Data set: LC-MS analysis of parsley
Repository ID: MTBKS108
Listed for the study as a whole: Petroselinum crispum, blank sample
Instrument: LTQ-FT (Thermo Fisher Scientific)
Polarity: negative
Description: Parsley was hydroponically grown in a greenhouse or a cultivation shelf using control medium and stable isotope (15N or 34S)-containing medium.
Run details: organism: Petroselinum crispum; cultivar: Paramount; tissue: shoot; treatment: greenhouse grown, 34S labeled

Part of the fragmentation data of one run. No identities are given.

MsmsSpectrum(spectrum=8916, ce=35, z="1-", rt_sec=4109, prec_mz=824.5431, peak_list=[
    (764.404, 100),
    (279.288, 2)
])

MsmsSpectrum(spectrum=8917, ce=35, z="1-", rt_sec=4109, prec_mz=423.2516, peak_list=[
    (255.289, 100),
    (405.237, 2),
    (166.900, 1),
    (376.986, 1),
    (378.961, 1)
])

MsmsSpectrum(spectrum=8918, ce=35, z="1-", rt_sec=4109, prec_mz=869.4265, peak_list=[
    (783.453, 100),
    (507.309, 25),
    (739.321, 24),
    (852.176, 18),
    (826.345, 17),
    (782.432, 17),
    (506.334, 11),
    (269.969, 9),
    (852.788, 8),
    (638.287, 8),
    (271.317, 8),
    (708.425, 7),
    (764.760, 7),
    (532.203, 6),
    (620.244, 6),
    (765.543, 6),
    (809.442, 5),
    (738.286, 4),
    (252.150, 4),
    (707.515, 4),
    (312.281, 4),
    (618.468, 4),
    (533.767, 3),
    (457.430, 3),
    (794.227, 3),
    (687.731, 3),
    (810.462, 2),
    (740.756, 2),
    (855.891, 2),
    (254.053, 2),
    (619.431, 2),
    (444.059, 2),
    (576.134, 2),
    (808.355, 2),
    (750.484, 2),
    (500.525, 2)
])

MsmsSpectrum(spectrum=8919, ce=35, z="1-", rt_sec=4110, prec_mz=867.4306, peak_list=[
    (780.347, 100),
    (504.370, 28),
    (736.278, 23),
    (823.266, 19),
    (268.232, 17),
    (806.359, 13),
    (849.397, 11),
    (530.129, 9),
    (762.416, 7),
    (748.505, 6),
    (705.279, 5),
    (249.220, 5),
    (635.274, 5),
    (691.193, 5),
    (821.712, 5),
    (616.997, 5),
    (583.470, 3),
    (574.468, 3),
    (746.624, 3),
    (486.477, 2),
    (765.436, 2),
    (459.330, 2),
    (548.354, 2),
    (408.350, 2),
    (319.895, 2),
    (789.457, 1),
    (337.319, 1),
    (724.715, 1)
])

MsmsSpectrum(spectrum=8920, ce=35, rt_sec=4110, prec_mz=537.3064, peak_list=[
    (231.155, 100),
    (519.211, 31),
    (491.409, 14),
    (493.426, 7),
    (359.117, 7),
    (501.420, 5),
    (391.265, 3),
    (419.182, 3),
    (435.299, 3),
    (360.895, 2),
    (341.229, 2),
    (465.051, 2),
    (229.278, 2),
    (217.021, 2),
    (405.305, 2),
    (451.420, 2),
    (373.368, 2),
    (476.858, 2),
    (445.901, 2),
    (489.188, 2),
    (407.062, 2),
    (237.029, 1),
    (355.216, 1),
    (293.250, 1),
    (256.275, 1),
    (475.309, 1),
    (503.763, 1),
    (267.218, 1),
    (521.684, 1)
])

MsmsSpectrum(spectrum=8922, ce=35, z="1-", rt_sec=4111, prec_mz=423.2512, peak_list=[
    (255.207, 100),
    (167.062, 1),
    (405.237, 1)
])

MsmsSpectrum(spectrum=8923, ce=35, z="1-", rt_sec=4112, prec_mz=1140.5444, peak_list=[
    (867.414, 100),
    (1122.287, 89),
    (1011.304, 36),
    (866.380, 10),
    (1096.419, 7),
    (1104.252, 6),
    (1078.546, 5),
    (967.471, 5),
    (849.339, 5),
    (993.156, 3),
    (1123.489, 2),
    (545.284, 2),
    (954.267, 2),
    (1047.155, 2),
    (823.333, 2),
    (1095.187, 2),
    (1042.279, 2),
    (418.191, 2),
    (1041.675, 1),
    (1020.152, 1)
])

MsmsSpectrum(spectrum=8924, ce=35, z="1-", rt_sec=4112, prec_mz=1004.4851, peak_list=[
    (308.255, 100),
    (828.358, 56),
    (920.120, 32),
    (917.688, 20),
    (950.731, 19),
    (701.710, 15),
    (765.451, 13),
    (986.188, 12),
    (960.114, 11),
    (889.223, 8),
    (957.639, 7),
    (982.628, 6),
    (1002.644, 6),
    (827.372, 6),
    (744.536, 6)
])

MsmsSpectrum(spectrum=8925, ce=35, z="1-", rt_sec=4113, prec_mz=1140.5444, peak_list=[
    (868.464, 100),
    (1123.326, 85),
    (1012.593, 38),
    (867.351, 19),
    (1011.842, 17),
    (1081.289, 11),
    (1097.527, 11),
    (1048.258, 9),
    (824.403, 8),
    (1105.499, 5),
    (1079.335, 5),
    (1042.678, 3),
    (866.414, 3),
    (563.464, 3),
    (1062.843, 2),
    (994.491, 2),
    (862.320, 2),
    (808.587, 2),
    (955.583, 2),
    (967.405, 2),
    (1061.431, 2),
    (968.611, 2),
    (849.882, 1),
    (564.337, 1),
    (327.285, 1),
    (741.819, 1),
    (979.644, 1),
    (1053.673, 1),
    (807.879, 1),
    (1087.368, 1),
    (589.977, 1),
    (1104.891, 1)
])

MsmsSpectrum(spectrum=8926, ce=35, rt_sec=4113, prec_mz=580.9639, peak_list=[
    (562.416, 100),
    (537.490, 92),
    (331.028, 52),
    (536.890, 31),
    (381.186, 31),
    (446.474, 28),
    (563.493, 23),
    (281.025, 21),
    (249.951, 20),
    (495.218, 20),
    (310.256, 17),
    (320.125, 17),
    (389.740, 15),
    (394.161, 14),
    (253.241, 14),
    (319.116, 14),
    (507.174, 13),
    (453.077, 13),
    (426.353, 13),
    (447.197, 13),
    (533.201, 13),
    (297.372, 12),
    (545.154, 12),
    (271.136, 12),
    (410.286, 12),
    (348.083, 12),
    (484.655, 11),
    (316.272, 11),
    (290.254, 10),
    (497.041, 10),
    (520.795, 10),
    (492.388, 10),
    (359.214, 10),
    (561.139, 9),
    (432.395, 9),
    (462.205, 9)
])

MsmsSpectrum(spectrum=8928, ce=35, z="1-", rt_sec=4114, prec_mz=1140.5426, peak_list=[
    (867.470, 100),
    (1122.382, 94),
    (1011.379, 41),
    (1047.232, 7),
    (1104.558, 6),
    (1123.379, 6),
    (1096.535, 5),
    (849.345, 5),
    (978.391, 4),
    (993.490, 3),
    (967.365, 3),
    (545.454, 3),
    (954.304, 2),
    (1021.538, 2),
    (953.393, 2),
    (960.291, 1),
    (1078.384, 1),
    (383.216, 1),
    (563.376, 1),
    (705.201, 1),
    (823.539, 1),
    (794.230, 1),
    (813.648, 1)
])

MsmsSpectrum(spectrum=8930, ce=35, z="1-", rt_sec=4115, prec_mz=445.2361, peak_list=[
    (277.253, 100),
    (401.408, 6),
    (381.016, 6),
    (427.238, 4),
    (417.394, 2),
    (167.029, 2),
    (399.181, 2),
    (373.278, 1)
])

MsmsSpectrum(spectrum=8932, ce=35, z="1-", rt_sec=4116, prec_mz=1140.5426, peak_list=[
    (868.438, 100),
    (1123.360, 67),
    (1012.503, 33),
    (867.164, 15),
    (1097.539, 7),
    (1124.204, 5),
    (824.402, 4),
    (1011.345, 4),
    (1105.114, 4),
    (850.509, 4),
    (608.093, 4),
    (1048.535, 4),
    (808.417, 3),
    (955.293, 3),
    (1081.475, 3),
    (1035.465, 3),
    (968.643, 2),
    (1002.458, 2),
    (1105.933, 1),
    (1003.270, 1),
    (1101.681, 1),
    (814.596, 1),
    (705.468, 1),
    (1121.697, 1)
])

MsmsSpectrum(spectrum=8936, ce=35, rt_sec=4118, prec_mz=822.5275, peak_list=[
    (762.462, 100),
    (803.839, 10),
    (784.619, 4),
    (736.680, 3),
    (678.265, 3),
    (751.491, 2),
    (594.511, 2),
    (628.491, 2),
    (277.150, 2),
    (642.465, 1),
    (502.441, 1),
    (721.357, 1),
    (778.200, 1)
])

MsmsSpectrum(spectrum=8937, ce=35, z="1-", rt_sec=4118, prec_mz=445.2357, peak_list=[
    (401.389, 100),
    (381.161, 51),
    (166.963, 23),
    (399.279, 14),
    (385.191, 13),
    (427.465, 13),
    (185.090, 10),
    (201.181, 9),
    (417.282, 7),
    (259.109, 6),
    (357.361, 6),
    (312.766, 6),
    (353.122, 5),
    (429.377, 4),
    (152.957, 4),
    (418.328, 4),
    (373.287, 4),
    (190.072, 3),
    (281.039, 3),
    (163.055, 3),
    (142.964, 2),
    (405.436, 2),
    (441.480, 2),
    (343.072, 2),
    (275.154, 2),
    (402.931, 2),
    (401.997, 2),
    (329.361, 2),
    (341.275, 2),
    (409.215, 2),
    (411.141, 2)
])

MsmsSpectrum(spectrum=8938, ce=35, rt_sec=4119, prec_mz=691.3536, peak_list=[
    (673.428, 100),
    (595.467, 82),
    (361.277, 43),
    (645.474, 39),
    (644.522, 33),
    (525.363, 33),
    (615.020, 31),
    (527.326, 25),
    (659.590, 23),
    (613.159, 23),
    (413.093, 21),
    (456.191, 20),
    (515.296, 20),
    (572.328, 18),
    (634.543, 17),
    (603.351, 16),
    (617.523, 15),
    (426.878, 12),
    (607.536, 12),
    (384.958, 11),
    (631.497, 10),
    (672.333, 10),
    (616.877, 10),
    (649.517, 10),
    (349.253, 10),
    (655.235, 8),
    (587.499, 7),
    (605.132, 7),
    (455.295, 6),
    (509.761, 6),
    (278.932, 6),
    (257.217, 6),
    (359.246, 6),
    (632.518, 6),
    (615.738, 6),
    (387.102, 6)
])

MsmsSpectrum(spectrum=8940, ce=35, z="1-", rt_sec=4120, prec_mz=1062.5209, peak_list=[
    (1044.265, 100),
    (308.119, 41),
    (1026.425, 39),
    (1000.260, 34),
    (933.311, 26),
    (1015.880, 15),
    (982.519, 14),
    (753.519, 9),
    (717.536, 7),
    (376.189, 6),
    (975.857, 5),
    (1008.647, 4),
    (306.003, 4),
    (1018.488, 3),
    (727.568, 3),
    (1008.001, 3),
    (350.137, 3),
    (731.463, 3),
    (963.883, 3),
    (871.548, 2),
    (1016.718, 2),
    (548.218, 2),
    (820.203, 2),
    (668.225, 2),
    (969.517, 2),
    (374.119, 2),
    (807.615, 2),
    (938.652, 1),
    (840.204, 1),
    (989.720, 1),
    (987.757, 1),
    (540.254, 1),
    (771.620, 1),
    (998.658, 1)
])

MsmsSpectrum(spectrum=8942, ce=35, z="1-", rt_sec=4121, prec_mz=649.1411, peak_list=[
    (606.301, 100),
    (604.121, 39),
    (604.961, 22),
    (631.413, 12),
    (632.422, 9),
    (272.211, 6),
    (590.043, 6),
    (609.446, 5),
    (622.201, 5),
    (629.521, 4),
    (519.296, 4),
    (528.421, 3),
    (477.722, 3),
    (527.285, 3),
    (465.217, 3),
    (338.170, 3),
    (556.325, 3),
    (615.952, 3),
    (486.488, 2),
    (462.538, 2),
    (614.450, 2),
    (472.798, 2),
    (345.004, 2),
    (467.111, 2),
    (546.366, 2),
    (300.007, 2),
    (586.712, 2),
    (224.865, 1)
])

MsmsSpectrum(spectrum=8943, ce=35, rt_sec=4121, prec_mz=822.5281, peak_list=[
    (762.332, 100),
    (792.463, 3),
    (776.357, 3),
    (690.925, 3),
    (611.354, 3),
    (786.276, 3),
    (553.145, 3),
    (608.138, 3),
    (502.439, 2),
    (668.296, 2),
    (778.628, 2),
    (477.120, 2),
    (750.006, 1),
    (804.027, 1),
    (656.958, 1),
    (736.525, 1),
    (423.445, 1),
    (768.067, 1),
    (691.612, 1),
    (293.199, 1)
])

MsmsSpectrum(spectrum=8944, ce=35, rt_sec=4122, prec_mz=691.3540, peak_list=[
    (673.415, 100),
    (647.330, 93),
    (613.208, 91),
    (595.403, 79),
    (447.505, 50),
    (488.400, 40),
    (563.399, 37),
    (572.478, 36),
    (607.202, 35),
    (528.811, 35),
    (587.363, 34),
    (659.273, 25),
    (465.336, 23),
    (655.288, 22),
    (550.096, 21),
    (644.846, 18),
    (675.622, 17),
    (633.986, 16),
    (478.995, 16),
    (573.288, 16),
    (644.029, 15),
    (627.388, 15),
    (668.187, 15),
    (335.234, 15),
    (645.467, 15),
    (537.555, 15),
    (517.143, 15),
    (653.077, 14),
    (375.329, 13),
    (453.224, 13),
    (663.744, 12),
    (277.125, 12),
    (641.565, 11),
    (593.250, 11),
    (312.299, 10),
    (491.308, 9)
])

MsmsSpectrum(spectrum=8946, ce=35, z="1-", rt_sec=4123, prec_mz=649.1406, peak_list=[
    (605.177, 100),
    (473.467, 3),
    (379.112, 3),
    (563.649, 2),
    (274.852, 2),
    (603.023, 1),
    (588.114, 1),
    (313.337, 1),
    (555.337, 1),
    (576.442, 1)
])

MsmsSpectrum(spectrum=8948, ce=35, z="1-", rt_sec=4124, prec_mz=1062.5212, peak_list=[
    (1044.210, 100),
    (308.162, 91),
    (1000.339, 73),
    (1015.563, 33),
    (1026.321, 28),
    (1008.484, 17),
    (727.286, 14),
    (982.421, 12),
    (789.066, 11),
    (933.585, 10),
    (350.211, 9),
    (1016.224, 8),
    (376.262, 6),
    (748.673, 6),
    (969.571, 6),
    (907.644, 6),
    (1044.935, 5),
    (1002.304, 5),
    (932.569, 5),
    (1017.246, 3),
    (1041.839, 3),
    (565.063, 3),
    (938.797, 3),
    (840.018, 3),
    (574.517, 3),
    (715.575, 2),
    (1018.298, 2),
    (1000.941, 2),
    (987.287, 2),
    (615.170, 2),
    (1025.424, 2),
    (340.041, 2),
    (1003.537, 2),
    (964.719, 2)
])

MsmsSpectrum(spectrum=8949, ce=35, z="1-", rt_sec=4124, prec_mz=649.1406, peak_list=[
    (606.183, 100),
    (604.257, 22),
    (473.501, 16),
    (631.493, 13),
    (587.829, 12),
    (560.062, 10),
    (608.157, 9),
    (590.402, 8),
    (564.828, 8),
    (267.181, 8),
    (582.525, 7),
    (588.681, 6),
    (356.075, 6),
    (545.590, 6),
    (457.875, 6),
    (418.388, 6),
    (604.984, 6),
    (505.975, 5),
    (585.729, 4),
    (632.342, 4),
    (392.974, 4),
    (566.037, 4),
    (547.574, 2),
    (591.809, 2),
    (528.293, 2),
    (584.600, 2),
    (627.534, 2)
])

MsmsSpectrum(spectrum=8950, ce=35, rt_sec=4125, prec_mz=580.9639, peak_list=[
    (537.189, 100),
    (331.084, 43),
    (520.271, 38),
    (281.048, 35),
    (318.998, 27),
    (508.589, 21),
    (535.513, 19),
    (562.257, 17),
    (534.079, 16),
    (285.178, 14),
    (381.002, 13),
    (573.352, 10),
    (501.494, 10),
    (462.106, 10),
    (431.275, 8),
    (544.453, 7),
    (519.370, 7),
    (560.010, 7),
    (286.185, 7),
    (252.910, 7),
    (168.912, 6),
    (492.397, 6),
    (509.596, 6),
    (359.245, 5),
    (563.439, 5),
    (539.389, 5),
    (216.910, 5),
    (515.097, 5),
    (553.101, 5),
    (431.894, 4),
    (377.361, 4),
    (543.483, 4),
    (416.966, 4),
    (252.016, 4),
    (545.146, 4),
    (353.181, 4)
])

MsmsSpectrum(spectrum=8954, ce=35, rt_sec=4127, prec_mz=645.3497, peak_list=[
    (580.968, 100),
    (599.225, 5),
    (626.589, 3),
    (627.381, 2),
    (503.147, 2),
    (601.053, 2),
    (613.567, 2),
    (296.814, 1),
    (600.139, 1),
    (628.007, 1),
    (594.299, 1),
    (544.695, 1),
    (554.927, 1),
    (587.076, 1)
])

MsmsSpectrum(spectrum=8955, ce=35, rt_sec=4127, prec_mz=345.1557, peak_list=[
    (183.095, 100),
    (281.050, 75),
    (161.062, 70),
    (327.270, 69),
    (301.174, 44),
    (283.274, 19),
    (299.089, 18),
    (287.080, 13),
    (125.078, 11),
    (142.970, 8),
    (158.916, 7),
    (270.903, 7),
    (311.332, 7),
    (111.123, 6),
    (326.224, 6),
    (171.170, 6),
    (209.136, 6),
    (315.212, 5),
    (297.203, 5),
    (317.211, 5),
    (309.174, 4),
    (260.957, 4),
    (281.807, 4),
    (285.253, 4),
    (265.109, 4),
    (315.911, 3),
    (328.107, 3),
    (163.042, 3),
    (235.190, 2),
    (275.041, 2),
    (318.192, 2),
    (225.141, 2),
    (100.889, 1),
    (271.985, 1),
    (329.146, 1),
    (191.173, 1)
])

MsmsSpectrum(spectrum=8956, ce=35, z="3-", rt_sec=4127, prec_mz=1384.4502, peak_list=[
    (1360.334, 100),
    (1037.274, 75),
    (1057.718, 56),
    (1362.550, 55),
    (995.127, 42),
    (1341.602, 33),
    (1355.427, 21)
])

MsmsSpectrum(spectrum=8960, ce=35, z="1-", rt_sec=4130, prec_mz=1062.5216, peak_list=[
    (1001.210, 100),
    (1019.545, 82),
    (1045.393, 75),
    (1027.455, 29),
    (934.192, 17),
    (703.493, 15),
    (308.143, 14),
    (1044.570, 14),
    (695.334, 12),
    (997.810, 11),
    (875.448, 10),
    (377.308, 10),
    (754.063, 8),
    (887.357, 7),
    (1017.209, 7),
    (717.405, 6),
    (929.274, 6),
    (445.135, 6),
    (617.472, 5),
    (587.301, 5),
    (627.919, 5),
    (712.584, 5),
    (642.153, 5),
    (945.462, 5),
    (668.339, 4)
])

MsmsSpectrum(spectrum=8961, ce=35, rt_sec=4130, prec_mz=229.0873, peak_list=[
    (174.063, 100),
    (211.243, 6),
    (184.965, 3),
    (214.153, 2),
    (167.176, 1)
])

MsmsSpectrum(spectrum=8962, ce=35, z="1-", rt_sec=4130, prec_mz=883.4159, peak_list=[
    (837.423, 100),
    (839.050, 36),
    (796.796, 29),
    (843.161, 27),
    (856.885, 25),
    (669.784, 23),
    (617.305, 23),
    (506.784, 22),
    (868.284, 22),
    (646.717, 17),
    (594.188, 16),
    (821.373, 16),
    (693.243, 15),
    (599.490, 15),
    (377.272, 14),
    (865.703, 14),
    (875.096, 13),
    (382.702, 13),
    (538.887, 8)
])
